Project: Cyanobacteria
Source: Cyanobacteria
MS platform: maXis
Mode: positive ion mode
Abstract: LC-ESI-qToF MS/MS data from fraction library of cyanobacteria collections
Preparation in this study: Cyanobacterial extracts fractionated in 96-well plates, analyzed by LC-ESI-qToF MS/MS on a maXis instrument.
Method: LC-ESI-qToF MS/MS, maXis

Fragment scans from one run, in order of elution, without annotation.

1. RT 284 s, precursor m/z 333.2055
333.2016 37
331.1852 13
313.1801 11
287.1637 8
278.1535 11
263.1588 7
257.1205 9
247.1640 23
246.1597 100
229.0801 10
217.0817 21
211.0596 7
207.0987 10
205.1202 11
189.0142 7
159.0376 7
145.0275 9
116.9966 7

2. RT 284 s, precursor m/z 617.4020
334.2074 21
333.2041 83
332.1870 10
331.1853 100
329.1639 6
315.1961 8
313.1700 13
310.2086 9
309.2037 8
287.1646 8
246.1607 25
229.0788 6
218.0864 7
217.0817 10
207.0986 10
188.0788 6
184.9943 7
145.0241 18

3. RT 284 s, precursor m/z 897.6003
615.3750 14
612.3876 36
611.3813 100
479.2668 23
467.2616 17
383.1719 46
343.1787 20
331.1837 21
326.1686 17
325.1699 87
308.1609 20
307.1580 82
247.0914 17
240.0995 14
239.0968 16
229.0740 31
212.0661 13
211.0645 85

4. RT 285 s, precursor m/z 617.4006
555.3550 6
476.7041 7
334.2037 10
333.2031 100
332.1876 29
331.1859 84
316.2037 8
315.1955 13
313.1827 6
310.2061 19
309.2038 56
247.1600 8
246.1634 7
207.1017 17
189.0866 9
188.0742 5
187.0684 8
145.0242 6

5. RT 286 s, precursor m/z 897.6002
617.4069 13
613.4158 12
612.3848 53
611.3834 100
575.3576 15
479.2654 39
384.1793 18
383.1763 21
371.1742 11
343.1811 35
331.1848 17
326.1710 15
325.1692 57
323.1627 11
307.1587 98
230.0765 13
229.0742 69
211.0643 78

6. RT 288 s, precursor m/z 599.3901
334.2080 5
333.2083 15
317.2096 5
315.1957 12
313.1752 26
312.2132 4
311.2101 23
310.2068 100
309.2042 95
292.1953 4
291.1931 37
287.1933 6
265.2024 5
208.1042 7
207.0991 18
195.0999 4
150.0967 5
149.0930 18

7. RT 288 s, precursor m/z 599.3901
334.2850 4
333.2769 17
315.2613 8
313.2458 24
311.2785 11
310.2768 86
309.2728 100
293.2583 5
292.2614 13
291.2594 48
287.2645 5
246.2160 5
208.1501 12
207.1451 28
195.1369 5
167.1389 5
166.1320 8
149.1276 8

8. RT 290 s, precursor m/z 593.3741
310.2752 20
309.2735 100
307.2260 6
208.1497 5
207.1458 37
149.1272 5

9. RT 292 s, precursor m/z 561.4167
561.4166 28
556.4109 11
485.3645 11
480.4093 9
317.2159 10
309.1963 11
292.1962 22
291.1927 100
291.1432 14
279.2123 11
275.2013 29
269.2181 10
252.2127 13
234.2103 9
233.1819 13
205.2063 10
175.1432 9
115.0630 9

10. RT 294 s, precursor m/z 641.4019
356.2696 4
355.2664 20
337.2507 12
334.2816 20
333.2785 100
331.2600 34
316.2653 7
315.2623 21
309.2706 5
309.2136 4
287.2255 17
247.1880 4
229.1318 15
217.1307 5
208.1520 5
207.1459 21
206.1724 11
133.0925 7

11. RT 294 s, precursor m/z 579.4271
409.3084 10
309.2720 16
307.2008 11
303.2943 9
297.2411 8
295.1823 7
293.2725 8
292.2625 24
291.2571 100
276.2711 7
275.2626 23
273.2502 7
251.2573 10
208.1540 11
175.1902 7
159.1472 6
133.1288 7
113.1389 7

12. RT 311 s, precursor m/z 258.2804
258.2781 100
240.2668 7
239.0256 7
236.1266 8
223.9536 7
221.1211 6
219.0632 10
207.0863 9
201.0392 6
199.0630 8
182.0876 8
179.0678 7
176.0131 8
163.1422 6
161.1301 7
124.1193 7
114.1020 7
92.0196 8

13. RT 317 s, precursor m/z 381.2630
381.2610 100
379.2473 20
378.2340 9
363.2517 8
341.1410 10
337.2328 7
335.2204 12
323.1505 9
294.2122 16
293.2080 9
275.1633 7
265.1795 8
238.1480 8
237.1458 41
236.2372 7
223.1286 9
208.1431 13
138.0703 7

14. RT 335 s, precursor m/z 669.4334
375.1702 8
359.2132 9
358.2060 24
357.2016 100
357.1577 6
353.2295 5
353.1950 7
351.1931 6
349.1873 5
339.1925 11
338.1704 6
335.2193 19
311.1591 18
305.2133 9
289.1751 6
270.1538 5
229.1179 6
228.1093 11

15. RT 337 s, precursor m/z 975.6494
669.4288 9
664.4174 37
663.4126 77
587.3608 11
369.1935 11
367.1776 11
357.1995 30
352.1887 25
351.1837 100
339.1873 11
334.1773 25
333.1732 81
315.1604 10
311.1538 37
293.1439 59
267.0934 9
251.0953 9
211.0675 9

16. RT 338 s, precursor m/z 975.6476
669.4271 18
665.4211 16
664.4210 33
663.4158 78
645.3975 15
369.1940 32
357.2016 21
352.1909 18
351.1838 76
335.1847 12
334.1784 24
333.1736 100
315.1620 12
311.1527 50
294.1473 18
293.1423 94
269.1035 15
211.0648 12

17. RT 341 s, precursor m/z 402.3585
402.3568 100
400.3219 9
388.3291 9
386.2728 12
324.2213 28
323.2192 56
318.1913 9
285.2775 8
284.2680 22
283.2622 76
207.0989 14
184.1238 9
179.0683 22
176.1375 9
151.0951 9
149.0204 8
132.9846 11
97.1035 9

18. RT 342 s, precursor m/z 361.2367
361.2348 100
359.2175 15
335.0849 11
320.1788 8
313.1814 9
300.1519 8
299.1661 9
273.1381 10
263.1606 9
262.7346 8
249.1118 9
234.1126 8
223.1324 9
219.1281 9
211.1068 8
183.8187 8
163.0763 8
148.1106 8

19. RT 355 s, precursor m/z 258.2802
258.2789 100
256.3000 42
253.1491 9
240.2688 8
239.0259 10
221.0889 12
205.1436 9
179.9724 10
173.1287 9
165.0214 11
129.0709 8
127.1516 13
127.0058 11
118.0799 11
107.0851 10

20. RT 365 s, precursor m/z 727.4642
727.4557 100
724.5339 8
515.2227 8
401.2322 8
389.2216 16
383.2006 9
373.2148 8
367.1764 8
362.8033 11
359.2173 20
328.1915 12
310.2080 9
278.0893 9
272.0980 11
259.1405 9
257.1036 9
252.9432 8
157.0835 10

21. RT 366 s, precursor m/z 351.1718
351.1697 70
349.1921 13
349.1566 8
330.1920 5
317.2037 6
316.1979 26
315.1924 100
276.2020 9
275.1981 19
257.0940 5
253.0951 9
251.1642 7
236.1299 6
225.1497 7
161.1333 6
137.0944 5
129.0731 5
100.0397 5

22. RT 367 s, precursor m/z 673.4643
362.2377 7
361.2360 32
360.2182 23
360.1768 5
359.2170 100
357.1952 4
349.2001 4
341.2070 5
338.2414 7
337.2355 46
271.1236 6
245.1101 8
233.1484 5
215.1033 5
191.0706 7

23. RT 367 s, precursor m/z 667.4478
535.3264 11
371.2121 15
354.2049 15
354.1674 11
353.2016 42
353.1659 27
352.1772 10
351.1689 100
338.2386 26
337.2353 45
336.1918 11
335.1907 42
315.1928 50
275.1991 12
257.1066 30
241.1046 11
240.0999 14
239.0959 41

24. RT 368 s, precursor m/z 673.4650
362.2352 14
361.2336 48
360.2180 25
359.2159 100
357.2407 4
343.2233 8
341.2082 14
338.2381 9
337.2346 30
257.1111 6
245.1111 9
235.1293 12
231.1095 6
216.1105 4
215.1076 6
191.0689 8
173.0552 4
149.0938 5

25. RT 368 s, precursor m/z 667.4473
535.3286 25
371.2052 19
357.1895 13
354.2037 31
354.1632 17
353.1978 54
352.1696 17
351.1707 88
338.2394 14
337.2357 40
336.1976 23
335.1908 90
315.1922 31
271.1243 15
258.1089 22
257.1058 49
239.0961 100
209.0826 19

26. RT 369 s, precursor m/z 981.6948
673.4600 32
668.4492 36
667.4435 100
536.3322 17
535.3289 35
439.2350 21
372.2109 9
371.2104 19
359.2165 22
353.2001 56
341.2045 12
336.1929 15
335.1896 89
275.1158 10
271.1136 9
257.1074 39
240.0989 12
239.0963 73

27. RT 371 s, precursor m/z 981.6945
673.4589 15
668.4474 28
667.4435 63
536.3268 10
535.3326 34
440.2364 15
439.2345 20
372.2156 9
371.2084 11
359.2175 26
354.2041 12
353.1979 57
336.1935 19
335.1895 61
275.1174 15
258.1136 9
257.1068 40
239.0957 100

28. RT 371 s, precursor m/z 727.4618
727.4583 100
714.4113 6
693.4065 8
671.2962 7
593.3016 8
502.2938 6
463.2423 7
420.1919 6
397.2111 6
395.1792 6
385.2379 6
363.2398 7
353.2013 6
323.1808 6
243.1182 6
235.1308 6
185.1270 6
173.0160 6

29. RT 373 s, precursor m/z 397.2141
397.2191 14
371.2071 16
354.1927 10
338.2412 11
320.2267 18
319.2237 100
302.3294 12
271.1041 10
263.1220 10
257.1057 14
231.0501 11
230.0861 9
216.0222 9
210.1133 10
193.1602 10
177.0261 12
149.0179 11
147.1192 9

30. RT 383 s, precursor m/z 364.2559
364.2534 100
362.1967 10
345.2408 11
305.1527 10
295.1877 12
286.3097 11
284.0376 12
264.1689 11
245.1944 12
230.1645 9
206.0509 11
198.0451 10
172.1192 10
167.0112 14
157.0709 11
155.1075 13
141.0230 13
95.0919 12

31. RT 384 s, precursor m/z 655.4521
366.1508 10
363.2549 23
361.2290 13
360.2219 16
359.2173 16
345.2377 12
343.1515 10
342.2079 26
341.2068 40
339.2462 17
338.2369 70
337.2350 100
329.1438 10
319.2278 24
318.2585 10
217.0621 9
208.1032 26
207.0997 74

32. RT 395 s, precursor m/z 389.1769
389.1736 100
387.2483 26
387.1890 7
371.2792 8
355.2608 8
346.9929 7
345.3414 10
342.9378 7
321.1982 8
287.1933 7
254.9793 9
235.7294 7
235.1278 8
176.8142 8
163.1525 7
149.0217 7
141.0443 7
136.9732 7

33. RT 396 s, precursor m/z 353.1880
353.1844 40
351.2102 10
318.2585 7
318.2117 12
317.2094 100
310.1726 10
295.2274 13
293.2044 10
275.2421 9
221.1492 7
218.0276 6
197.1303 7
179.1439 10
163.1067 10
162.1411 6
161.1353 6
136.0848 7
120.0865 9

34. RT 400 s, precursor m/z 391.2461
391.2448 100
389.2881 13
389.2110 9
373.2726 9
371.8781 8
370.1836 9
363.2585 8
347.2184 10
345.8893 10
339.2074 9
315.2269 8
307.2144 9
286.1288 8
259.0509 9
174.1043 10
162.1374 10
149.0302 9
114.1383 8

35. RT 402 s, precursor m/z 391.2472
391.2473 100
389.2636 10
388.7177 8
385.2020 7
376.9770 10
370.6739 7
347.2602 7
320.2005 7
315.1951 7
284.1124 7
247.2027 9
244.9828 7
241.0766 7
203.9907 8
193.1078 7
177.1321 8
161.0596 8
149.0253 8

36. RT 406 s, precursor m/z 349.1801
349.1780 100
347.2579 9
347.2205 28
333.2428 5
310.2743 8
310.2075 15
309.2048 23
305.2118 6
265.1273 5
235.1306 58
222.1494 4
211.1675 6
206.1595 5
187.0628 6
181.0605 6
167.1038 5
163.1118 5
123.0821 7

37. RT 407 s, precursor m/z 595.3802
595.3800 16
329.2413 4
311.2634 6
311.2131 6
310.2084 23
309.2036 100
221.1560 5

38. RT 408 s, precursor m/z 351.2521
351.2507 20
349.2342 15
349.1809 43
335.2342 5
314.9721 6
310.2708 5
310.2082 29
309.2039 100
299.1087 5
287.1292 5
275.2411 7
236.1394 8
235.1308 35
214.9149 5
207.1348 6
177.1240 5
165.0928 11
159.1179 6

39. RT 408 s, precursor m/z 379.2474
379.2470 29
377.2302 20
377.1861 11
341.2072 8
339.2419 12
311.2099 15
310.2071 24
309.2053 100
280.1592 8
279.2519 9
279.1573 41
253.1583 10
249.1400 8
204.1696 10
187.1118 8
145.9675 9
136.1127 9
124.0489 9

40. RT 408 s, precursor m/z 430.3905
430.3890 92
416.3290 8
406.1784 8
397.7313 8
373.2414 8
371.1686 13
351.2464 10
312.2993 29
311.2968 100
304.3293 11
279.1920 8
271.1728 9
265.1078 9
259.1723 8
237.1279 11
226.9528 11
163.0279 8
121.0634 8

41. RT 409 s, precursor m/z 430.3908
430.3889 95
428.0741 8
427.3003 7
417.0566 7
372.1735 7
371.1746 8
314.0970 7
313.3021 8
312.2976 25
311.2941 100
309.2072 15
306.1933 7
270.0827 7
268.1010 8
247.2088 7
215.2011 7
183.1394 7
137.1317 7

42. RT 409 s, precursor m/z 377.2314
377.2309 100
375.2307 5
321.2589 3
311.2061 4
310.2070 9
309.2051 51
287.2373 3
281.0910 3
279.1566 4
250.0520 3
247.0680 3
225.0602 3
223.1385 3
207.1409 3
152.1195 3
147.1168 3
140.9428 3
135.1161 3

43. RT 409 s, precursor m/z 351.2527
349.7234 5
349.2348 10
349.1819 15
320.1576 7
310.2104 36
309.2039 100
306.1933 9
303.2715 5
298.1601 7
277.1828 10
267.0917 6
257.1068 5
235.1293 14
219.1194 6
207.1753 6
181.0580 6
161.0949 5
111.1159 6

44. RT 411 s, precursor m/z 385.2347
385.2389 12
383.2163 8
367.2295 7
353.1711 7
323.2198 7
318.2057 8
317.2159 6
310.2083 24
309.2041 100
284.1459 7
255.1258 8
254.1508 6
221.1511 7
179.1030 7
177.0541 7
173.0555 7
137.0595 7
97.0996 8

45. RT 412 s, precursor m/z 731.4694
728.4561 15
697.2747 8
686.3914 8
547.3308 7
463.2168 9
449.2072 9
431.2671 8
379.2375 24
378.2293 47
377.2281 100
373.2224 11
283.1703 9
281.1644 10
233.1879 9
227.9566 7
226.9481 8
218.0894 9
147.1216 9

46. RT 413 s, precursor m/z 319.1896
319.1884 100
317.2122 12
317.1295 4
317.0798 4
304.2634 4
293.9070 4
275.8918 5
265.2181 5
253.1964 5
249.1653 6
219.1458 5
217.1323 6
192.9445 5
191.1077 5
179.1109 5
135.1207 5
109.1015 4
97.9703 5

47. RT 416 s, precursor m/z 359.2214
359.2200 100
357.2880 3
356.2830 2
321.2444 1
318.9299 1
311.0530 1
295.1671 1
293.2145 1
288.9207 2
288.3174 2
281.9523 2
268.2441 1
267.1467 1
261.0950 1
243.2628 1
228.8679 2
139.1104 1
113.1007 1

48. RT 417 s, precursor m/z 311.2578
311.2557 100
309.2026 44
309.1257 3
307.2216 2
294.9487 2
293.2319 2
265.2474 2
253.8652 2
248.1736 3
231.2499 2
181.1115 2
177.1109 2
155.1091 2
135.1161 2
129.9428 3
125.0596 2
118.9878 2
97.1113 2

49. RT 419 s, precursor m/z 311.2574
311.2557 100
309.6894 2
309.2812 2
309.2030 35
309.1237 4
274.2549 2
273.2509 2
268.9163 2
227.0652 2
211.1793 2
197.1557 2
195.1654 2
183.1771 2
183.1394 3
178.1693 2
133.0942 3
95.0881 2
62.0562 2

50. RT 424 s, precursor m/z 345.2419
345.2399 100
329.2482 4
307.2733 4
305.0724 6
304.1345 5
302.7131 5
302.2147 6
286.3141 4
276.1737 4
268.2406 4
267.2286 12
250.9084 5
245.1910 4
223.1559 5
197.0714 7
195.1205 5
183.9993 4
104.0625 4

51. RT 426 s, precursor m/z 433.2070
433.2042 100
430.3865 9
399.3046 3
397.3538 3
372.2615 3
366.2038 3
357.2104 4
356.1954 3
343.1367 4
339.2363 3
312.2934 3
247.1304 3
226.9589 6
225.0302 3
208.1043 4
207.0749 3
197.9863 3
151.0730 3

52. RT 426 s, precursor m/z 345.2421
345.2393 100
343.3764 4
343.0741 6
327.2076 4
327.1789 5
318.2585 4
315.2244 4
289.1393 4
273.2678 5
267.2332 5
267.1777 5
245.1944 4
237.0635 4
234.0608 5
202.0253 4
193.9825 4
191.0636 4
167.0961 4

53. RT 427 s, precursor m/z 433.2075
433.2052 100
431.4113 4
430.3789 3
393.2584 3
369.1497 4
363.9561 3
323.2414 3
321.2367 4
287.1998 3
273.7218 4
273.0900 4
265.1692 4
261.1560 4
226.9571 4
209.1967 4
174.9769 4
136.9544 4
129.9880 3

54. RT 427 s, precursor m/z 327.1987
327.1951 100
307.0537 8
287.2504 8
285.2842 13
268.2179 9
267.2800 8
241.1719 10
234.9659 10
233.1936 9
207.1406 9
186.2197 10
185.1349 12
145.1006 10
139.9873 9
139.1103 8

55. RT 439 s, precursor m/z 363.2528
363.2505 100
361.2685 11
361.2339 7
361.2016 9
361.1619 10
361.1384 13
354.6759 8
299.2848 9
286.3094 13
249.1495 8
235.1299 58
234.0243 7
226.9550 8
224.9377 7
193.9604 9
177.1161 7
165.0877 8
158.9698 10

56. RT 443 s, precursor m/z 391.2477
391.2454 100
389.1808 3
384.2719 4
373.2447 3
335.3139 3
315.1060 3
313.2222 3
311.2598 3
309.2126 3
307.9819 3
279.1418 4
262.1732 3
177.1343 3
167.0326 6
151.0924 3
149.0222 3
146.0226 3
136.0707 4

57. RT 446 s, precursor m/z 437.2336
437.2318 100
435.2859 10
435.1967 8
379.2197 8
325.1837 10
285.0721 10
270.2819 10
257.2245 9
255.0617 8
247.0865 8
245.0945 8
224.0786 8
199.9345 8
189.0195 9
165.0876 11
161.1351 8
144.9281 8
142.9386 37

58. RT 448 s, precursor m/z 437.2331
437.2327 100
435.3311 22
398.1919 10
397.1401 10
379.2638 8
378.1135 9
293.1158 8
269.1642 9
267.1637 9
243.9463 9
216.1304 9
189.1045 9
178.0709 11
174.1435 9
161.1100 8
147.1168 10
142.9382 24
142.9012 13

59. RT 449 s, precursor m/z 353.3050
353.3026 100
351.3253 3
351.1452 3
334.1528 3
332.2163 5
315.1639 3
314.2147 5
313.1733 4
308.9925 3
303.1891 5
292.2237 4
285.1740 10
274.1799 3
273.1797 5
268.1713 3
267.1634 17
183.0800 4
179.0682 3

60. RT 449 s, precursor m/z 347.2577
347.2541 100
345.2382 10
345.1372 5
333.3093 6
331.2595 6
307.2667 5
304.2355 6
286.1856 6
285.1712 13
271.1707 6
268.1707 5
267.1629 10
261.1851 5
231.0561 6
217.1322 7
181.0819 5
101.0675 6
101.0294 5
